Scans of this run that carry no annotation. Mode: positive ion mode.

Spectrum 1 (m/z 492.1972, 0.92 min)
peak 172.0428 I=999; peak 190.0527 I=685; peak 208.0645 I=420; peak 265.1225 I=292; peak 266.0295 I=408; peak 283.1312 I=485; peak 284.0401 I=411; peak 284.1345 I=106; peak 285.1271 I=497; peak 301.1409 I=236; peak 302.0503 I=495; peak 303.1373 I=478; peak 379.1123 I=542; peak 397.1262 I=244

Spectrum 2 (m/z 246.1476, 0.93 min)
peak 96.0794 I=100; peak 114.0885 I=131; peak 133.0658 I=231; peak 136.0727 I=881; peak 142.0685 I=326; peak 151.0744 I=999; peak 152.0369 I=255; peak 160.0786 I=392; peak 161.0840 I=60; peak 170.0468 I=494; peak 188.0581 I=428; peak 192.0489 I=65; peak 199.1102 I=134; peak 206.0663 I=83

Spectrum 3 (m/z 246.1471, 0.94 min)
peak 74.9598 I=67; peak 96.0806 I=95; peak 114.0904 I=133; peak 133.0635 I=223; peak 136.0721 I=999; peak 142.0673 I=384; peak 151.0747 I=799; peak 152.0372 I=188; peak 160.0796 I=233; peak 170.0480 I=599; peak 171.0512 I=118; peak 188.0591 I=506; peak 190.1034 I=84; peak 199.1124 I=123

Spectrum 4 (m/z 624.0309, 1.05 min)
peak 477.9873 I=49; peak 540.0039 I=114; peak 558.0143 I=42; peak 622.0283 I=999

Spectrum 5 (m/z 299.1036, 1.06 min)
peak 114.0911 I=921; peak 123.0753 I=234; peak 133.0589 I=234; peak 151.0734 I=999; peak 160.0788 I=420; peak 170.0222 I=430; peak 170.0481 I=325; peak 170.9617 I=250; peak 184.0421 I=280; peak 184.9886 I=290; peak 186.0217 I=299; peak 221.0544 I=267; peak 238.9088 I=270; peak 281.0847 I=280

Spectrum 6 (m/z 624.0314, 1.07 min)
peak 477.9874 I=50; peak 540.0044 I=114; peak 622.0286 I=999

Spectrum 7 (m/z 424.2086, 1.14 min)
peak 152.0370 I=79; peak 170.0482 I=108; peak 198.0429 I=987; peak 199.0455 I=71; peak 216.0530 I=999; peak 217.0561 I=51; peak 234.0634 I=293; peak 311.1260 I=270; peak 312.1284 I=46; peak 329.1360 I=67

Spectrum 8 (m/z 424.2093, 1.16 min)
peak 152.0356 I=52; peak 170.0476 I=64; peak 188.0590 I=77; peak 198.0423 I=976; peak 199.0458 I=106; peak 216.0531 I=999; peak 217.0548 I=113; peak 218.0569 I=42; peak 234.0634 I=328; peak 311.1250 I=181; peak 312.1292 I=40; peak 329.1364 I=50

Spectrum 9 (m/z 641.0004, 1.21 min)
peak 136.0664 I=187; peak 288.0031 I=102; peak 293.9572 I=107; peak 313.2148 I=112; peak 315.0609 I=103; peak 338.9901 I=117; peak 455.9878 I=115; peak 462.0867 I=100; peak 486.2110 I=131; peak 519.9995 I=115; peak 540.0114 I=195; peak 582.0142 I=122; peak 602.0187 I=999; peak 617.9614 I=146

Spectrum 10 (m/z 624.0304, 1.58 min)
peak 393.9686 I=41; peak 477.9868 I=50; peak 540.0045 I=120; peak 622.0282 I=999

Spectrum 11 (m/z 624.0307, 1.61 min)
peak 477.9871 I=44; peak 540.0042 I=117; peak 622.0287 I=999

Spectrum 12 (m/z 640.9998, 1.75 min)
peak 136.0631 I=95; peak 197.0179 I=77; peak 352.9427 I=79; peak 396.3944 I=81; peak 403.7977 I=79; peak 482.9873 I=80; peak 501.9853 I=95; peak 518.0034 I=122; peak 521.9774 I=112; peak 541.9979 I=87; peak 546.3409 I=79; peak 582.0094 I=242; peak 602.0200 I=999; peak 603.0291 I=109

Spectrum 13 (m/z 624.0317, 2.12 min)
peak 477.9874 I=53; peak 540.0044 I=113; peak 558.0147 I=40; peak 622.0288 I=999

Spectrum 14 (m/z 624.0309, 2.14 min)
peak 477.9874 I=43; peak 540.0037 I=122; peak 622.0287 I=999

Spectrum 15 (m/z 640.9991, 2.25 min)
peak 125.9899 I=129; peak 303.3763 I=120; peak 383.1076 I=131; peak 399.2175 I=126; peak 455.9880 I=157; peak 484.6868 I=122; peak 506.7431 I=122; peak 540.0017 I=133; peak 546.2111 I=122; peak 562.0143 I=178; peak 582.0165 I=154; peak 585.2004 I=133; peak 602.0191 I=999; peak 603.0228 I=265

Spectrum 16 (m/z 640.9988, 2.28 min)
peak 139.0402 I=118; peak 169.1006 I=128; peak 180.0112 I=129; peak 328.1804 I=116; peak 375.0461 I=138; peak 392.8724 I=124; peak 395.9555 I=114; peak 455.8734 I=126; peak 582.0283 I=138; peak 602.0189 I=999; peak 603.0278 I=143; peak 622.0199 I=116; peak 629.3525 I=144; peak 637.9700 I=222

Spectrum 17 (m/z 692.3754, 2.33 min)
peak 141.0993 I=316; peak 169.0975 I=999; peak 195.0749 I=314; peak 213.0856 I=493; peak 240.1315 I=565; peak 241.0792 I=293; peak 241.1320 I=251; peak 242.0805 I=253; peak 259.0917 I=342; peak 342.1280 I=633; peak 413.1613 I=493; peak 540.0010 I=348; peak 602.0193 I=774; peak 622.0216 I=267

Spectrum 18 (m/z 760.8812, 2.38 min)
peak 141.1003 I=166; peak 169.0958 I=370; peak 213.0853 I=250; peak 240.1323 I=446; peak 241.0801 I=294; peak 259.0895 I=184; peak 342.1281 I=999; peak 343.1326 I=214; peak 360.1377 I=242; peak 413.1633 I=466; peak 444.2431 I=331; peak 541.2967 I=207; peak 545.7952 I=175; peak 612.3334 I=307

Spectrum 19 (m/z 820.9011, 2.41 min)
peak 169.0963 I=234; peak 213.0853 I=350; peak 241.0785 I=295; peak 259.0930 I=300; peak 316.1091 I=195; peak 332.1431 I=216; peak 342.1274 I=999; peak 343.1291 I=336; peak 360.1379 I=270; peak 413.1646 I=722; peak 431.1747 I=208; peak 472.2737 I=326; peak 473.2725 I=223; peak 640.3672 I=315

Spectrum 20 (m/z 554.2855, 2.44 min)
peak 102.0541 I=188; peak 129.1022 I=306; peak 130.0835 I=186; peak 136.0755 I=260; peak 143.0787 I=243; peak 157.1320 I=999; peak 185.1269 I=711; peak 221.0894 I=228; peak 230.1448 I=171; peak 256.1635 I=276; peak 258.1422 I=200; peak 276.1554 I=201; peak 336.1147 I=227; peak 407.1543 I=262

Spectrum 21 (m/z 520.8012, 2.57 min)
peak 127.0856 I=999; peak 155.0808 I=769; peak 169.1318 I=553; peak 197.1275 I=390; peak 217.0797 I=418; peak 248.1594 I=329; peak 252.1321 I=194; peak 284.1586 I=385; peak 298.1390 I=156; peak 330.1639 I=332; peak 361.2426 I=153; peak 395.1884 I=158; peak 413.2001 I=451; peak 498.2880 I=225

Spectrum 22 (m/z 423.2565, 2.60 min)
peak 117.0652 I=182; peak 129.1014 I=496; peak 130.0852 I=285; peak 145.0583 I=213; peak 147.1116 I=531; peak 157.1319 I=235; peak 173.1269 I=999; peak 187.1074 I=182; peak 201.1219 I=973; peak 260.1949 I=356; peak 272.1581 I=553; peak 331.2317 I=229; peak 343.1948 I=227; peak 402.2675 I=187

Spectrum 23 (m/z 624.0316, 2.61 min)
peak 477.9875 I=46; peak 540.0039 I=113; peak 622.0284 I=999

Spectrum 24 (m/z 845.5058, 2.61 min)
peak 129.1004 I=164; peak 226.1180 I=130; peak 244.1335 I=113; peak 331.2309 I=225; peak 332.1627 I=104; peak 399.2283 I=111; peak 402.2699 I=111; peak 411.2600 I=95; peak 487.2798 I=125; peak 497.2701 I=105; peak 515.2778 I=105; peak 568.2991 I=146; peak 622.0301 I=114; peak 845.5023 I=999

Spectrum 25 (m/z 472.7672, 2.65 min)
peak 120.0797 I=239; peak 143.1157 I=329; peak 158.0910 I=170; peak 169.1320 I=510; peak 175.1180 I=488; peak 197.1283 I=210; peak 215.1138 I=288; peak 231.1110 I=208; peak 232.1379 I=332; peak 242.1480 I=291; peak 248.1364 I=309; peak 411.2322 I=411; peak 428.2591 I=999; peak 429.2601 I=305

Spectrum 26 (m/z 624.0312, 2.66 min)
peak 477.9871 I=49; peak 540.0035 I=125; peak 622.0279 I=999

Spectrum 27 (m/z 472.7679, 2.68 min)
peak 101.0692 I=294; peak 120.0819 I=404; peak 143.1168 I=269; peak 169.1327 I=201; peak 175.1160 I=580; peak 215.1128 I=200; peak 230.1271 I=207; peak 231.1114 I=209; peak 232.1373 I=267; peak 242.1478 I=247; peak 245.1321 I=242; peak 271.1718 I=220; peak 411.2339 I=272; peak 428.2589 I=999

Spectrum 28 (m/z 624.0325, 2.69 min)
peak 477.9875 I=46; peak 540.0049 I=115; peak 622.0289 I=999

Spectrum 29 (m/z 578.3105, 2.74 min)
peak 108.0423 I=86; peak 156.0087 I=315; peak 171.1101 I=121; peak 187.1401 I=92; peak 197.1263 I=237; peak 263.1347 I=999; peak 271.1484 I=93; peak 285.0145 I=170; peak 287.0127 I=212; peak 289.0120 I=141; peak 293.1317 I=85; peak 295.1450 I=99; peak 346.1716 I=196; peak 364.1805 I=113

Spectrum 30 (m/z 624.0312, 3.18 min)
peak 477.9873 I=51; peak 540.0043 I=118; peak 622.0284 I=999

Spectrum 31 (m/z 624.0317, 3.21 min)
peak 477.9879 I=52; peak 540.0042 I=108; peak 622.0287 I=999

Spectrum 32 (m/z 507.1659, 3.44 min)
peak 105.0690 I=100; peak 133.0637 I=914; peak 134.0661 I=129; peak 189.0213 I=641; peak 207.0307 I=867; peak 208.0323 I=89; peak 225.0419 I=999; peak 226.0444 I=118; peak 243.0528 I=789; peak 282.0681 I=93; peak 339.0894 I=183; peak 357.0986 I=319; peak 375.1100 I=535; peak 376.1119 I=164

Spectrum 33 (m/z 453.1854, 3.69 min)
peak 123.1325 I=95; peak 133.0610 I=92; peak 193.0097 I=78; peak 210.0758 I=79; peak 224.0462 I=77; peak 230.0756 I=75; peak 235.0804 I=82; peak 257.1055 I=126; peak 333.2466 I=82; peak 341.2224 I=90; peak 361.2742 I=77; peak 389.1578 I=79; peak 433.2430 I=80; peak 453.1848 I=999

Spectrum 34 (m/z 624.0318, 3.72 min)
peak 477.9870 I=46; peak 540.0042 I=109; peak 622.0281 I=999

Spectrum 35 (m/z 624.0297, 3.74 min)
peak 477.9868 I=52; peak 540.0045 I=133; peak 558.0138 I=41; peak 622.0283 I=999

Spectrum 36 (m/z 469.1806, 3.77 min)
peak 103.0546 I=94; peak 133.0643 I=586; peak 135.0703 I=102; peak 139.9958 I=82; peak 142.0542 I=83; peak 174.1077 I=82; peak 261.0408 I=100; peak 287.0019 I=99; peak 297.1238 I=118; peak 319.1143 I=335; peak 320.1121 I=138; peak 431.2511 I=95; peak 434.2656 I=87; peak 469.1796 I=999

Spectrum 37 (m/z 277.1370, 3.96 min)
peak 91.0486 I=81; peak 98.0598 I=82; peak 121.0273 I=79; peak 124.9711 I=80; peak 133.0629 I=99; peak 149.0219 I=119; peak 152.9442 I=135; peak 164.9859 I=79; peak 165.9934 I=92; peak 169.9322 I=75; peak 201.0452 I=159; peak 224.0338 I=120; peak 243.0468 I=86; peak 277.1368 I=999

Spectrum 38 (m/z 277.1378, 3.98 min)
peak 103.8897 I=107; peak 115.0522 I=101; peak 121.0602 I=104; peak 135.1152 I=101; peak 147.0932 I=98; peak 149.0178 I=167; peak 151.0442 I=97; peak 175.0253 I=106; peak 183.1433 I=94; peak 201.0374 I=128; peak 215.9251 I=117; peak 219.0529 I=96; peak 227.0683 I=108; peak 277.1375 I=999

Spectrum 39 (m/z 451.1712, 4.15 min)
peak 99.0178 I=123; peak 122.0322 I=117; peak 133.0643 I=330; peak 134.0676 I=208; peak 135.0739 I=133; peak 175.1112 I=133; peak 184.0697 I=266; peak 245.1087 I=133; peak 293.0139 I=117; peak 313.2053 I=146; peak 332.1918 I=117; peak 393.0848 I=133; peak 417.1805 I=119; peak 451.1699 I=999

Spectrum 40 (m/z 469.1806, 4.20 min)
peak 133.0621 I=112; peak 134.0662 I=87; peak 141.0892 I=97; peak 159.1122 I=89; peak 184.0770 I=95; peak 195.1059 I=91; peak 206.1574 I=87; peak 240.8914 I=86; peak 251.1138 I=91; peak 261.1598 I=90; peak 320.1094 I=104; peak 339.2280 I=95; peak 362.1514 I=86; peak 469.1805 I=999

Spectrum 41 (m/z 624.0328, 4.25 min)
peak 477.9878 I=42; peak 540.0043 I=112; peak 558.0142 I=41; peak 622.0285 I=999

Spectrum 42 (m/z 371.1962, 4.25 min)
peak 133.0653 I=143; peak 159.0222 I=261; peak 168.9843 I=131; peak 215.0835 I=545; peak 237.1043 I=140; peak 253.1332 I=246; peak 261.1461 I=161; peak 271.1461 I=999; peak 272.1521 I=171; peak 288.9822 I=153; peak 295.1205 I=148; peak 309.9427 I=146; peak 353.1805 I=156; peak 371.1950 I=964

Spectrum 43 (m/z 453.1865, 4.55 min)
peak 129.0516 I=106; peak 131.9262 I=111; peak 133.0652 I=127; peak 139.0051 I=103; peak 163.1568 I=116; peak 164.0493 I=108; peak 175.1217 I=127; peak 181.0902 I=106; peak 197.0760 I=142; peak 243.1395 I=116; peak 295.1905 I=108; peak 333.2721 I=103; peak 341.2408 I=129; peak 453.1872 I=999

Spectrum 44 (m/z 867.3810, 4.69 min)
peak 184.0785 I=105; peak 268.2679 I=83; peak 323.1246 I=85; peak 368.1490 I=87; peak 428.9674 I=95; peak 435.2273 I=97; peak 436.8876 I=87; peak 437.1912 I=999; peak 437.2430 I=195; peak 438.1915 I=340; peak 438.2777 I=87; peak 439.1994 I=199; peak 453.1826 I=405; peak 454.1880 I=268

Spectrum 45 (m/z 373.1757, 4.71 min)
peak 136.9969 I=151; peak 175.0138 I=999; peak 176.0173 I=269; peak 197.0838 I=225; peak 231.0781 I=231; peak 233.0993 I=342; peak 243.0372 I=164; peak 247.9320 I=193; peak 251.1143 I=298; peak 261.0520 I=227; peak 271.9231 I=185; peak 279.9771 I=187; peak 317.1123 I=550; peak 371.1721 I=147

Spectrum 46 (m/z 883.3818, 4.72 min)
peak 453.1859 I=999; peak 454.1884 I=231; peak 455.1883 I=101

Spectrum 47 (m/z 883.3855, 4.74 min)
peak 96.9225 I=96; peak 147.0031 I=105; peak 248.9200 I=96; peak 302.7189 I=102; peak 320.1373 I=93; peak 341.3110 I=91; peak 453.1861 I=999; peak 454.1891 I=346; peak 484.0613 I=105; peak 501.9622 I=104; peak 521.3765 I=93; peak 533.4048 I=93; peak 571.7806 I=104; peak 662.4700 I=110

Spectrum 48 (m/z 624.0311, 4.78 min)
peak 477.9870 I=49; peak 540.0045 I=114; peak 622.0284 I=999

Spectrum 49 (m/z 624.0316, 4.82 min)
peak 477.9867 I=43; peak 540.0045 I=114; peak 622.0281 I=999

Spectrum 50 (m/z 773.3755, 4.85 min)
peak 175.0144 I=95; peak 231.0766 I=70; peak 275.0670 I=53; peak 331.1288 I=999; peak 332.1312 I=172; peak 387.1910 I=643; peak 388.1941 I=157

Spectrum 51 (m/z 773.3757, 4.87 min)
peak 109.1068 I=105; peak 164.0111 I=91; peak 175.0158 I=164; peak 184.0714 I=139; peak 231.0753 I=166; peak 254.1563 I=103; peak 275.0685 I=158; peak 331.1277 I=999; peak 332.1304 I=106; peak 387.1907 I=660; peak 389.1989 I=97; peak 409.1695 I=101; peak 437.1920 I=419; peak 438.1999 I=97

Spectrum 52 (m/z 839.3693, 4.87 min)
peak 136.0910 I=96; peak 184.0686 I=116; peak 224.0671 I=113; peak 241.0779 I=113; peak 409.1692 I=100; peak 424.2336 I=107; peak 437.1909 I=297; peak 438.1959 I=181; peak 453.1841 I=999; peak 453.2512 I=120; peak 454.1861 I=412; peak 455.1579 I=148; peak 455.1977 I=162; peak 577.5024 I=116

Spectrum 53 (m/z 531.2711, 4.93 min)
peak 119.0855 I=999; peak 120.0883 I=98; peak 133.0645 I=177; peak 135.0796 I=107; peak 263.1266 I=135

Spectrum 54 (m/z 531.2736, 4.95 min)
peak 119.0857 I=999; peak 120.0885 I=82; peak 133.0643 I=189; peak 135.0796 I=68; peak 263.1261 I=115

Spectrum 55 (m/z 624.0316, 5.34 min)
peak 477.9871 I=53; peak 540.0038 I=133; peak 558.0139 I=42; peak 622.0281 I=999

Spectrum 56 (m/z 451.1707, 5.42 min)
peak 135.1212 I=32; peak 150.1918 I=34; peak 184.0706 I=80; peak 225.0352 I=32; peak 251.0540 I=34; peak 276.2372 I=31; peak 280.2583 I=60; peak 282.2727 I=49; peak 311.2537 I=192; peak 312.2597 I=49; peak 339.2213 I=32; peak 357.2532 I=34; peak 387.1505 I=34; peak 451.1694 I=999

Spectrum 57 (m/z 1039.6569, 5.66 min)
peak 104.1058 I=116; peak 184.0703 I=248; peak 502.3208 I=63; peak 520.3329 I=999; peak 521.3353 I=268; peak 522.3381 I=56; peak 1039.6569 I=98

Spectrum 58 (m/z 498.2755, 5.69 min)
peak 98.9824 I=76; peak 155.0074 I=140; peak 173.0181 I=103; peak 184.0695 I=113; peak 239.2325 I=43; peak 313.2690 I=999; peak 314.2719 I=162; peak 326.2627 I=142

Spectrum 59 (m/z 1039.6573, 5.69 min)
peak 104.1058 I=341; peak 184.0687 I=562; peak 313.2677 I=210; peak 314.2723 I=119; peak 361.2732 I=168; peak 483.2379 I=195; peak 502.3181 I=125; peak 520.3306 I=999; peak 521.3379 I=312; peak 542.2424 I=188; peak 542.3110 I=556; peak 543.2464 I=165; peak 544.3340 I=368; peak 545.3393 I=121

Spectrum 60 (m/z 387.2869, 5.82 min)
peak 136.9343 I=42; peak 175.0136 I=704; peak 176.0189 I=106; peak 183.0420 I=50; peak 184.0690 I=51; peak 193.0247 I=53; peak 229.0585 I=48; peak 231.0770 I=273; peak 232.0829 I=42; peak 259.0720 I=150; peak 315.1335 I=999; peak 316.1377 I=144; peak 371.1978 I=122; peak 372.2067 I=97

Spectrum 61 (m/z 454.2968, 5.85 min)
peak 155.0098 I=62; peak 282.2785 I=244; peak 283.2816 I=42; peak 313.2746 I=999; peak 314.2763 I=301

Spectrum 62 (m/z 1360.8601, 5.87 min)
peak 313.2722 I=260; peak 314.2754 I=64; peak 436.2805 I=148; peak 454.2915 I=999; peak 455.2949 I=213

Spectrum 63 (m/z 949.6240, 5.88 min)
peak 104.1069 I=81; peak 184.0731 I=186; peak 478.3280 I=41; peak 496.3403 I=999; peak 497.3423 I=219; peak 498.3440 I=41

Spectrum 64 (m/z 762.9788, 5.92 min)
peak 104.1070 I=999; peak 105.1112 I=93; peak 184.0726 I=849; peak 185.0766 I=65; peak 313.2747 I=64; peak 459.2471 I=192; peak 478.3270 I=181; peak 485.7766 I=100; peak 496.3396 I=82; peak 515.3103 I=364; peak 515.8136 I=162; peak 516.3151 I=86; peak 518.3199 I=185; peak 762.9807 I=102

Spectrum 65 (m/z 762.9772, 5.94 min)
peak 104.1064 I=410; peak 184.0727 I=999; peak 185.0759 I=88; peak 313.2717 I=40; peak 459.2471 I=162; peak 478.3272 I=74; peak 479.3299 I=46; peak 496.3382 I=41; peak 515.3116 I=101; peak 515.8134 I=60; peak 518.3208 I=131; peak 760.5844 I=55

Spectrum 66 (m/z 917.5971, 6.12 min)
peak 216.0631 I=60; peak 266.2827 I=146; peak 284.2938 I=94; peak 308.2936 I=77; peak 339.2888 I=957; peak 340.2914 I=207; peak 419.2548 I=84; peak 420.2848 I=73; peak 438.2967 I=616; peak 439.2999 I=140; peak 462.2968 I=217; peak 463.2997 I=67; peak 480.3082 I=999; peak 481.3105 I=199

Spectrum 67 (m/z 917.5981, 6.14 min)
peak 155.0092 I=50; peak 216.0616 I=65; peak 266.2831 I=127; peak 284.2935 I=75; peak 308.2937 I=71; peak 339.2884 I=999; peak 340.2915 I=211; peak 419.2545 I=65; peak 420.2852 I=83; peak 438.2971 I=565; peak 439.3000 I=120; peak 462.2966 I=224; peak 480.3081 I=953; peak 481.3100 I=216

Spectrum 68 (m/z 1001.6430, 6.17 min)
peak 104.1061 I=98; peak 184.0707 I=192; peak 480.3368 I=72; peak 504.3389 I=47; peak 522.3483 I=999; peak 523.3512 I=288; peak 524.3540 I=62

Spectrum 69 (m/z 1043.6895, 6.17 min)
peak 104.1060 I=86; peak 184.0710 I=164; peak 522.3492 I=999; peak 523.3520 I=221; peak 1043.6892 I=108

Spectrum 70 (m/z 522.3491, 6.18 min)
peak 104.1057 I=416; peak 124.9974 I=188; peak 166.0585 I=60; peak 184.0717 I=999; peak 185.0722 I=169; peak 258.1042 I=75; peak 339.2814 I=120; peak 504.3336 I=124; peak 522.3461 I=294

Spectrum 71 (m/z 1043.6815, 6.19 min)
peak 104.1051 I=137; peak 184.0695 I=264; peak 504.3334 I=57; peak 522.3458 I=999; peak 523.3474 I=335; peak 524.3491 I=57; peak 1043.6816 I=164

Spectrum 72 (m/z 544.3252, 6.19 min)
peak 104.1045 I=302; peak 146.9779 I=194; peak 339.2814 I=154; peak 485.2531 I=999; peak 486.2556 I=242; peak 487.2567 I=41; peak 544.3251 I=128

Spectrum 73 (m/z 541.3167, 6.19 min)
peak 104.1044 I=370; peak 146.9781 I=164; peak 184.0677 I=49; peak 339.2808 I=175; peak 475.2007 I=40; peak 485.2527 I=999; peak 486.2552 I=118; peak 504.3322 I=79

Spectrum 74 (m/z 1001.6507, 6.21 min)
peak 104.1055 I=101; peak 184.0712 I=208; peak 480.3377 I=119; peak 522.3491 I=999; peak 523.3517 I=276; peak 524.3549 I=43

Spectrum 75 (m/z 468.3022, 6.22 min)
peak 184.0708 I=57; peak 296.2924 I=164; peak 297.2956 I=51; peak 327.2841 I=999; peak 328.2881 I=224

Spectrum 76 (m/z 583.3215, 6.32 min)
peak 98.9829 I=114; peak 123.1164 I=129; peak 124.9997 I=50; peak 155.0094 I=999; peak 156.0132 I=70; peak 184.0724 I=539; peak 185.0744 I=63; peak 186.0757 I=52; peak 267.2649 I=122; peak 317.0595 I=129; peak 341.3041 I=334; peak 342.3051 I=107; peak 421.2660 I=56; peak 522.3463 I=60

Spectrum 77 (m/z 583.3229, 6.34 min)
peak 98.9831 I=200; peak 109.1007 I=84; peak 155.0097 I=999; peak 156.0137 I=110; peak 157.0167 I=42; peak 184.0720 I=346; peak 185.0773 I=50; peak 267.2663 I=168; peak 268.2681 I=41; peak 317.0614 I=93; peak 341.3028 I=493; peak 342.3061 I=175; peak 421.2694 I=68; peak 429.3140 I=43

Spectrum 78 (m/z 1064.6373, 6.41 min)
peak 173.0208 I=42; peak 292.2986 I=152; peak 310.3081 I=137; peak 390.2758 I=48; peak 446.2991 I=92; peak 464.3120 I=999; peak 465.3152 I=249; peak 466.3165 I=43

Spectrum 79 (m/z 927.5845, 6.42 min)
peak 292.2873 I=278; peak 293.2905 I=68; peak 310.2977 I=242; peak 311.3008 I=57; peak 390.2615 I=48; peak 446.2855 I=157; peak 447.2852 I=50; peak 464.2956 I=999; peak 465.2993 I=248

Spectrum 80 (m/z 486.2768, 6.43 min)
peak 120.9602 I=85; peak 136.9237 I=79; peak 140.0617 I=108; peak 145.9890 I=93; peak 176.9849 I=473; peak 184.0612 I=97; peak 194.9969 I=74; peak 210.9636 I=113; peak 292.2888 I=82; peak 425.2285 I=199; peak 443.2352 I=999; peak 444.2413 I=308; peak 459.1977 I=127; peak 486.2743 I=191

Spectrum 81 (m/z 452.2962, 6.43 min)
peak 155.0045 I=82; peak 280.2892 I=999; peak 281.2920 I=235; peak 298.2982 I=268; peak 299.3009 I=55; peak 378.2629 I=86; peak 434.2845 I=96; peak 452.2961 I=114

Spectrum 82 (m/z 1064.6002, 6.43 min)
peak 173.0124 I=118; peak 184.0645 I=121; peak 292.2880 I=164; peak 294.3188 I=50; peak 310.2971 I=103; peak 390.2597 I=49; peak 446.2864 I=99; peak 447.2934 I=41; peak 464.2955 I=999; peak 464.3643 I=45; peak 465.2982 I=264

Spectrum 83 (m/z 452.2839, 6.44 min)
peak 154.9995 I=81; peak 280.2810 I=999; peak 281.2836 I=202; peak 298.2899 I=259; peak 299.2929 I=52; peak 378.2514 I=65; peak 434.2736 I=58; peak 452.2830 I=141

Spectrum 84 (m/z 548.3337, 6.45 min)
peak 104.1000 I=199; peak 124.9914 I=73; peak 184.0607 I=999; peak 185.0628 I=67; peak 530.3244 I=72; peak 548.3348 I=217

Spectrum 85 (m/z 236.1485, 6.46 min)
peak 105.0611 I=192; peak 108.0747 I=186; peak 148.0609 I=227; peak 148.1053 I=162; peak 161.0758 I=216; peak 161.1066 I=263; peak 162.0803 I=189; peak 163.0868 I=244; peak 176.1313 I=999; peak 177.1350 I=359; peak 179.0955 I=367; peak 188.0952 I=215; peak 191.1569 I=283; peak 204.1241 I=271

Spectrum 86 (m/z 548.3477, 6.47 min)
peak 104.1022 I=194; peak 124.9946 I=66; peak 184.0653 I=999; peak 185.0676 I=63; peak 530.3353 I=55; peak 548.3467 I=185

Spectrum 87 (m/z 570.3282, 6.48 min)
peak 104.1029 I=213; peak 146.9756 I=275; peak 184.0647 I=240; peak 184.0966 I=54; peak 227.1869 I=97; peak 351.1683 I=57; peak 365.2851 I=196; peak 366.2926 I=89; peak 387.2699 I=69; peak 483.2262 I=62; peak 511.2580 I=999; peak 512.2557 I=355; peak 513.2636 I=97; peak 570.3271 I=186

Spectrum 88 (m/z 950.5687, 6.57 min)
peak 106.0496 I=66; peak 155.0092 I=120; peak 173.0204 I=64; peak 260.0523 I=45; peak 341.3035 I=999; peak 342.3062 I=234; peak 354.2987 I=94; peak 421.2694 I=263; peak 422.2722 I=76; peak 508.3011 I=127; peak 526.3112 I=250; peak 527.3135 I=62

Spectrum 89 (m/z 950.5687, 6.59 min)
peak 106.0494 I=61; peak 155.0099 I=95; peak 184.0737 I=45; peak 260.0532 I=43; peak 267.2664 I=49; peak 341.3038 I=999; peak 342.3061 I=233; peak 343.3081 I=48; peak 354.2983 I=85; peak 421.2698 I=277; peak 422.2729 I=62; peak 508.3031 I=127; peak 526.3129 I=268; peak 527.3164 I=79

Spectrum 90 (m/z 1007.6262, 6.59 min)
peak 341.3036 I=999; peak 342.3068 I=226; peak 343.3085 I=58; peak 482.3226 I=141; peak 483.3248 I=49

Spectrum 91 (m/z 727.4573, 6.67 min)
peak 150.0651 I=19; peak 184.0705 I=84; peak 247.1980 I=17; peak 248.2045 I=20; peak 336.2580 I=16; peak 337.2698 I=37; peak 339.2867 I=41; peak 341.3064 I=18; peak 392.2911 I=19; peak 417.6798 I=17; peak 419.1939 I=16; peak 477.2301 I=18; peak 491.2556 I=24; peak 727.4571 I=999

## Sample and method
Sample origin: Homo sapiens
MS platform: maXis
Method: organic extract, maXis
Material: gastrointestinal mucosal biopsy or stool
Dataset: Human dataset
Tags: Human, Gastrointestinal tract
Accession: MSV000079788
